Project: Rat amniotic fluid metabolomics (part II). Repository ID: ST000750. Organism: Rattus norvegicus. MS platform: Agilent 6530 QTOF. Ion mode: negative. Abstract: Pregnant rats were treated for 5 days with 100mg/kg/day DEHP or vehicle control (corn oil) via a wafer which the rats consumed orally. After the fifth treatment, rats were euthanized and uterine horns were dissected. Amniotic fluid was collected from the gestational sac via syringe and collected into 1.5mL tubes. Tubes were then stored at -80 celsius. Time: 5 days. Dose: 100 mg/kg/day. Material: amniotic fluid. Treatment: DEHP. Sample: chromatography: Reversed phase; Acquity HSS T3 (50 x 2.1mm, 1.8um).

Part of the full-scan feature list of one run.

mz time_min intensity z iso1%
245.949 0.85 3.3e3 - -
219.066 0.85 1.6e3 - -
451.032 0.85 1.2e3 - -
246.059 0.85 1.1e3 - -
309.101 0.86 3.4e3 - -
301.911 0.86 1.7e3 - -
132.867 0.86 1.2e3 - -
374.119 0.87 3.0e3 1 26
389.053 0.87 2.6e3 - -
88.041 0.87 1.7e3 - -
447.009 0.87 1.1e3 - -
173.989 0.88 3.5e3 - -
229.048 0.88 3.5e3 - -
302.039 0.88 3.0e3 - -
115.013 0.88 1.8e3 - -
277.072 0.88 1.6e3 - -
231.048 0.88 1.6e3 - -
399.999 0.88 1.1e3 - -
212.876 0.88 9.8e2 - -
234.857 0.88 9.6e2 - -
101.024 0.89 4.8e3 - -
206.942 0.89 1.4e3 - -
205.069 0.89 1.2e3 - -
154.061 0.89 1.2e3 - -
215.164 0.89 1.1e3 - -
266.932 0.89 1.0e3 - -
320.062 0.90 4.7e3 - -
116.035 0.90 2.8e3 - -
165.039 0.90 2.1e3 - -
202.974 0.90 2.1e3 - -
204.950 0.90 1.8e3 - -
479.117 0.90 1.7e3 1 33
326.984 0.90 1.5e3 - -
323.019 0.90 1.3e3 - -
357.058 0.90 1.1e3 - -
164.950 0.90 1.1e3 - -
213.006 0.90 1.0e3 - -
377.090 0.90 1.0e3 - -
424.135 0.90 4.4e3 1 25
163.060 0.90 3.4e3 - -
248.049 0.90 2.4e3 - -
295.985 0.90 2.4e3 - -
247.048 0.90 1.7e3 - -
289.067 0.90 1.6e3 - -
127.037 0.90 1.2e3 - -
270.959 0.90 1.1e3 - -
180.993 0.90 1.0e3 - -
291.081 0.90 9.7e2 - -
418.028 0.90 9.7e2 - -
257.028 0.91 2.4e3 - -
134.865 0.91 1.5e3 - -
245.064 0.91 1.3e3 - -
443.097 0.91 1.1e3 - -
197.018 0.91 1.0e3 - -
458.058 0.91 9.9e2 - -
216.907 0.91 9.7e2 - -
264.060 0.92 2.0e3 - -
335.106 0.92 1.9e3 - -
360.122 0.92 1.6e3 - -
224.983 0.92 1.4e3 - -
357.975 0.92 1.3e3 - -
272.082 0.92 1.2e3 - -
606.074 0.92 1.0e3 - -
353.944 0.92 1.0e3 - -
260.056 0.93 4.7e3 - -
252.982 0.93 2.1e3 - -
159.029 0.93 1.8e3 - -
379.966 0.93 1.5e3 - -
230.956 0.93 1.1e3 - -
292.080 0.94 5.1e3 - -
350.039 0.94 3.6e3 - -
185.013 0.94 1.5e3 - -
171.009 0.94 1.0e3 - -
424.097 0.96 5.1e3 - -
215.998 0.96 4.6e3 - -
118.996 0.96 4.2e3 - -
146.004 0.96 4.0e3 - -
174.985 0.96 3.6e3 - -
268.983 0.96 3.6e3 - -
70.980 0.96 2.2e3 - -
285.030 0.96 2.2e3 - -
181.025 0.96 2.0e3 - -
374.984 0.96 1.8e3 - -
260.952 0.96 1.8e3 - -
92.891 0.96 1.6e3 - -
366.003 0.96 1.4e3 - -
86.973 0.96 1.4e3 - -
495.100 0.96 1.2e3 - -
147.946 0.96 1.2e3 - -
94.889 0.96 1.1e3 - -
243.925 0.97 2.6e3 - -
161.009 0.97 2.4e3 - -
154.971 0.97 2.2e3 - -
360.025 0.97 2.1e3 - -
170.967 0.97 1.7e3 - -
164.998 0.97 1.4e3 - -
425.095 0.97 1.3e3 - -
182.973 0.97 1.2e3 - -
304.893 0.97 1.1e3 - -
525.024 0.97 9.9e2 - -
112.947 0.98 3.0e3 - -
69.001 0.98 1.8e3 - -
314.013 0.98 1.3e3 - -
322.963 0.98 1.3e3 - -
160.800 0.98 1.1e3 - -
315.005 0.98 1.0e3 - -
207.007 0.98 1.0e3 - -
314.932 0.98 1.0e3 - -
335.009 0.99 3.0e3 - -
116.032 0.99 2.4e3 - -
224.938 0.99 2.3e3 - -
320.946 0.99 2.1e3 - -
252.939 0.99 1.8e3 - -
352.000 0.99 1.2e3 - -
216.866 0.99 1.0e3 - -
394.031 1.00 1.4e3 - -
242.021 1.00 9.4e2 - -
272.958 1.02 2.7e3 - -
328.921 1.02 1.8e3 - -
333.958 1.02 1.5e3 - -
270.092 1.02 1.2e3 - -
330.918 1.02 1.2e3 - -
144.030 1.03 2.2e3 - -
112.040 1.03 1.5e3 - -
87.009 1.03 1.2e3 - -
218.040 1.03 1.2e3 - -
306.937 1.03 1.1e3 - -
204.941 1.03 9.4e2 - -
207.050 1.04 1.3e3 - -
217.030 1.05 4.0e3 - -
166.014 1.05 3.6e3 - -
195.049 1.05 3.5e3 - -
247.041 1.05 2.6e3 - -
165.039 1.05 1.5e3 - -
331.027 1.05 4.7e3 - -
353.010 1.05 1.6e3 - -
215.885 1.05 1.2e3 - -
292.958 1.05 1.2e3 - -
171.009 1.06 1.7e3 - -
294.926 1.06 1.2e3 - -
85.030 1.06 1.2e3 - -
246.060 1.06 1.1e3 - -
368.980 1.06 1.1e3 - -
374.996 1.06 1.1e3 - -
185.007 1.07 4.7e3 - -
176.974 1.07 3.6e3 - -
342.054 1.07 2.7e3 - -
197.807 1.07 2.3e3 - -
195.810 1.07 2.0e3 - -
99.008 1.07 1.8e3 - -
280.931 1.07 1.7e3 - -
300.998 1.07 1.7e3 - -
277.862 1.07 1.6e3 - -
139.001 1.07 1.3e3 - -
198.957 1.07 9.4e2 - -
258.949 1.08 3.7e3 - -
196.959 1.08 2.8e3 - -
361.089 1.08 2.3e3 - -
279.858 1.08 1.5e3 - -
254.917 1.08 1.4e3 - -
254.976 1.08 9.3e2 - -
320.074 1.09 1.9e3 - -
213.889 1.09 1.7e3 - -
199.804 1.09 1.3e3 - -
206.986 1.09 1.1e3 - -
203.017 1.09 1.0e3 - -
113.021 1.10 2.5e3 - -
239.038 1.10 1.0e3 - -
268.045 1.11 2.0e3 - -
131.036 1.11 1.6e3 - -
238.031 1.12 5.2e3 - -
160.841 1.12 2.3e3 - -
218.983 1.12 1.5e3 - -
92.928 1.12 1.3e3 - -
224.997 1.12 9.9e2 - -
162.838 1.13 2.0e3 - -
350.040 1.14 1.3e3 - -
297.994 1.14 1.2e3 - -
257.819 1.15 1.4e3 - -
255.822 1.15 1.4e3 - -
982.991 1.16 3.6e3 - -
956.978 1.16 1.4e3 - -
298.000 1.16 1.3e3 - -
264.012 1.16 1.3e3 - -
359.986 1.16 1.2e3 - -
308.032 1.16 1.1e3 - -
164.012 1.17 4.3e3 - -
331.092 1.17 4.0e3 1 22
187.992 1.17 3.9e3 - -
290.876 1.17 2.7e3 1 12
288.878 1.17 2.6e3 - -
305.942 1.17 2.5e3 - -
337.019 1.17 2.3e3 - -
243.955 1.17 1.2e3 - -
315.971 1.17 1.1e3 - -
257.994 1.17 1.0e3 - -
327.928 1.17 9.9e2 - -
308.097 1.18 4.3e3 - -
248.981 1.18 2.5e3 - -
451.040 1.18 2.1e3 - -
